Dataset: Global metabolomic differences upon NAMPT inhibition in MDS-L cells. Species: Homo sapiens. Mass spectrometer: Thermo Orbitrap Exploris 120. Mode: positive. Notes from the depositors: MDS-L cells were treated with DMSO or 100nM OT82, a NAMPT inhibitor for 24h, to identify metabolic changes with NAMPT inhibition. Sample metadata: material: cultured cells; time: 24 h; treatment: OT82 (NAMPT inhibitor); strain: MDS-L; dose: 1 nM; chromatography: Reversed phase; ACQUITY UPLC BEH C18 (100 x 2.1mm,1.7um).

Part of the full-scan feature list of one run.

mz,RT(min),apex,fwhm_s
659.288,2.62,3.0e6,2
654.333,2.62,2.7e6,2
637.306,2.62,1.2e6,2
682.364,2.63,2.0e6,2
512.416,2.64,8.1e5,2
468.390,2.64,1.0e6,2
429.319,2.65,1.5e6,3
473.345,2.65,9.1e5,3
576.332,2.66,1.6e6,2
553.257,2.66,9.3e5,2
424.363,2.66,7.1e5,3
385.293,2.66,1.2e6,3
380.337,2.66,7.0e5,3
85.076,2.66,6.1e5,2
113.071,2.66,5.1e5,2
341.266,2.68,7.9e5,3
526.432,2.79,5.1e5,3
482.405,2.79,6.6e5,3
487.361,2.79,5.9e5,3
443.334,2.80,1.3e6,4
399.308,2.81,1.2e6,4
394.353,2.81,7.9e5,4
438.379,2.81,6.3e5,4
355.282,2.82,1.1e6,4
559.132,2.85,7.0e5,2
85.076,2.86,8.8e5,2
113.071,2.86,8.1e5,1
99.055,2.86,6.5e5,1
83.061,2.86,5.4e5,1
388.394,2.87,9.9e5,5
85.076,3.05,5.2e5,1
85.076,3.22,6.2e5,2
85.076,3.33,5.5e5,1
99.055,3.42,5.3e5,1
643.293,3.47,1.1e6,2
666.369,3.47,7.0e5,3
85.076,3.47,5.7e5,2
85.076,3.53,6.4e5,2
99.055,3.53,5.3e5,2
536.166,3.61,8.0e6,8
564.197,3.61,7.0e5,8
85.076,3.62,8.6e5,1
99.055,3.62,6.3e5,1
83.061,3.62,5.4e5,1
541.121,3.62,9.1e5,8
85.076,3.69,5.2e5,2
113.071,3.76,5.5e5,3
413.266,3.77,3.0e6,3
85.076,3.77,9.9e5,2
226.951,3.78,1.3e7,3
90.977,3.78,4.9e6,3
430.914,3.78,4.3e6,2
362.926,3.78,3.9e6,2
158.964,3.78,2.7e6,3
74.096,3.78,2.5e6,4
294.939,3.78,1.7e6,3
425.215,3.78,1.5e6,4
216.923,3.78,5.4e5,8
498.902,3.78,2.6e6,2
566.889,3.78,1.8e6,2
634.877,3.78,1.3e6,2
702.864,3.78,1.1e6,2
391.284,3.78,8.1e5,3
124.087,3.79,9.6e5,3
770.851,3.79,7.8e5,1
838.839,3.79,7.4e5,1
247.167,3.79,1.2e7,1
102.128,3.79,2.0e6,3
370.246,3.79,8.4e5,1
117.139,3.79,5.9e5,1
144.982,3.79,1.1e7,4
306.895,3.79,1.3e6,1
230.140,3.79,1.1e6,1
241.204,3.79,9.2e5,1
238.907,3.79,8.1e5,1
304.894,3.79,6.1e5,1
332.917,3.80,1.5e6,1
291.890,3.80,1.3e6,1
167.012,3.80,9.3e5,1
69.994,3.80,9.3e5,1
111.020,3.80,2.4e8,2
112.018,3.80,9.4e7,2
184.986,3.80,5.2e7,1
99.512,3.80,5.1e7,2
90.507,3.80,3.1e7,2
131.534,3.80,2.5e7,2
139.988,3.80,2.1e7,2
111.522,3.80,2.1e7,2
100.510,3.80,2.0e7,2
207.018,3.80,1.8e7,2
141.959,3.80,1.6e7,3
113.017,3.80,1.2e7,2
80.050,3.80,1.2e7,1
91.505,3.80,1.2e7,2
132.531,3.80,1.1e7,2
111.519,3.80,1.0e7,2
112.520,3.80,8.1e6,2
94.045,3.80,7.3e6,1
165.991,3.80,6.6e6,2
109.522,3.80,6.1e6,3
